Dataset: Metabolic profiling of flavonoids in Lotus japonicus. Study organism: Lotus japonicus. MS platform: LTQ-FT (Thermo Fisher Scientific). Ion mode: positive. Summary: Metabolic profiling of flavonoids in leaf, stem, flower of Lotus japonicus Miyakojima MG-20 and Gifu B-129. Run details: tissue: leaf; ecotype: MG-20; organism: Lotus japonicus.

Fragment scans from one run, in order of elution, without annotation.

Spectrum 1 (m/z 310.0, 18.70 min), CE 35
281.9 (I=999)
245.9 (I=706)
267.8 (I=622)
243.9 (I=308)
203.8 (I=209)
244.9 (I=201)
246.9 (I=162)
201.9 (I=114)
209.0 (I=113)
281.0 (I=105)

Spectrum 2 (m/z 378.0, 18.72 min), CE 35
309.9 (I=999)
310.9 (I=135)
308.9 (I=132)
307.9 (I=41)

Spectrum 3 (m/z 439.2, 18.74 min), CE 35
260.0 (I=999)
422.0 (I=809)
324.9 (I=116)
421.3 (I=104)
348.9 (I=97)
423.0 (I=96)
421.0 (I=77)
392.9 (I=73)
261.0 (I=60)
420.1 (I=57)

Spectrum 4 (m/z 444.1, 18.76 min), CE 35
282.0 (I=999)
350.6 (I=245)
363.0 (I=207)
347.0 (I=170)
428.9 (I=154)
428.7 (I=137)
283.1 (I=126)
427.1 (I=111)
351.2 (I=110)
396.9 (I=70)

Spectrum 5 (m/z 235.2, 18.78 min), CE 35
86.0 (I=999)
87.0 (I=69)

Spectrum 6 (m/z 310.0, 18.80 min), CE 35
281.9 (I=999)
246.0 (I=723)
267.8 (I=586)
243.9 (I=373)
204.0 (I=244)
244.9 (I=194)
247.0 (I=193)
282.9 (I=149)
281.0 (I=143)
201.9 (I=112)

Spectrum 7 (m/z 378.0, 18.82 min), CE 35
309.9 (I=999)
309.0 (I=147)
310.9 (I=111)
307.9 (I=41)

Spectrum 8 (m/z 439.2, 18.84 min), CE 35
422.0 (I=999)
260.0 (I=835)
348.9 (I=587)
324.9 (I=159)
324.7 (I=151)
421.5 (I=127)
242.0 (I=126)
423.1 (I=118)
350.0 (I=113)
261.0 (I=101)

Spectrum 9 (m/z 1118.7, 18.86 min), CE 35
1101.3 (I=999)
1101.1 (I=670)
1101.8 (I=286)
698.1 (I=228)
1039.9 (I=175)
1096.5 (I=161)
853.5 (I=156)
1099.1 (I=147)
874.7 (I=142)
1045.4 (I=140)

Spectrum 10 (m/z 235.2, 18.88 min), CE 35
86.0 (I=999)
86.9 (I=52)

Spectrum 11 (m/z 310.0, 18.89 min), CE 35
281.9 (I=999)
267.8 (I=554)
245.9 (I=517)
244.0 (I=294)
247.0 (I=171)
203.9 (I=164)
244.9 (I=161)
281.0 (I=149)
209.0 (I=93)
282.9 (I=93)

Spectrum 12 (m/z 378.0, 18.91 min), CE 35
309.9 (I=999)
308.9 (I=142)
310.9 (I=125)
307.9 (I=38)

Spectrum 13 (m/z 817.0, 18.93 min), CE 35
439.8 (I=999)
441.9 (I=454)
437.9 (I=350)
533.9 (I=168)
345.9 (I=163)
440.9 (I=136)
438.9 (I=121)
786.4 (I=100)
242.0 (I=86)
736.2 (I=80)

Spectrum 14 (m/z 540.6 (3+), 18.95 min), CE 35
736.3 (I=999)
736.7 (I=866)
737.2 (I=350)
491.3 (I=133)
491.1 (I=133)
491.6 (I=115)
525.5 (I=111)
509.6 (I=110)
510.0 (I=93)
525.7 (I=91)

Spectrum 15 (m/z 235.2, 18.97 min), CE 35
86.0 (I=999)
87.0 (I=59)

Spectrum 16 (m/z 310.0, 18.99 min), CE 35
281.9 (I=999)
246.0 (I=640)
267.9 (I=535)
243.9 (I=327)
203.9 (I=229)
245.0 (I=173)
247.0 (I=169)
280.9 (I=135)
282.9 (I=122)
201.9 (I=100)

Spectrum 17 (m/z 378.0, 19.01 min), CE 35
309.9 (I=999)
308.9 (I=108)
310.9 (I=103)
307.9 (I=49)

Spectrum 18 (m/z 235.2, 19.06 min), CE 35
85.9 (I=999)
86.9 (I=61)

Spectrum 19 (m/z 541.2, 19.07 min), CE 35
282.0 (I=999)
409.8 (I=109)
410.6 (I=88)
409.4 (I=67)
410.3 (I=64)
525.4 (I=47)
491.3 (I=46)
411.4 (I=38)
509.5 (I=37)
408.8 (I=27)

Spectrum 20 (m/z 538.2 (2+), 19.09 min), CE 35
408.5 (I=999)
408.9 (I=320)
279.0 (I=131)
279.5 (I=25)

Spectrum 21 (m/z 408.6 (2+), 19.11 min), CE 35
279.0 (I=999)
279.5 (I=242)
280.0 (I=84)

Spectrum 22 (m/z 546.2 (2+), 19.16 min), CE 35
416.4 (I=999)
416.9 (I=297)
415.5 (I=57)
287.0 (I=54)
572.8 (I=27)

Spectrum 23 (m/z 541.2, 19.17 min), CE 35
282.0 (I=999)
410.5 (I=77)
409.8 (I=59)
409.4 (I=43)
410.9 (I=38)
408.8 (I=25)

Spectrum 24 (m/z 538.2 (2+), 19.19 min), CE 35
408.5 (I=999)
279.0 (I=121)
409.5 (I=28)
279.5 (I=27)

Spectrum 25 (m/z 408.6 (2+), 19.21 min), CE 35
279.0 (I=999)
279.5 (I=194)
280.0 (I=61)

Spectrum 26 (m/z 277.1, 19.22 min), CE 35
260.0 (I=999)
261.0 (I=114)
162.8 (I=88)
144.9 (I=27)
140.0 (I=23)

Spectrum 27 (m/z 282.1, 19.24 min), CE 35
232.9 (I=999)
184.9 (I=918)
231.5 (I=696)
183.5 (I=656)
200.3 (I=643)
233.2 (I=551)
183.0 (I=505)
230.9 (I=479)
232.4 (I=450)
200.4 (I=402)

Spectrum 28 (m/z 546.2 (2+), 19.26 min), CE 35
416.4 (I=999)
416.9 (I=353)
415.5 (I=56)
286.9 (I=46)
260.0 (I=26)
571.8 (I=23)
571.6 (I=21)

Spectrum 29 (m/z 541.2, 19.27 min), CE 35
282.0 (I=999)
410.4 (I=82)
409.3 (I=62)
409.9 (I=59)
411.0 (I=43)
409.0 (I=34)
408.7 (I=22)

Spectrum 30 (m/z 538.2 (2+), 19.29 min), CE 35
408.4 (I=999)
408.9 (I=276)
279.1 (I=141)
279.5 (I=32)
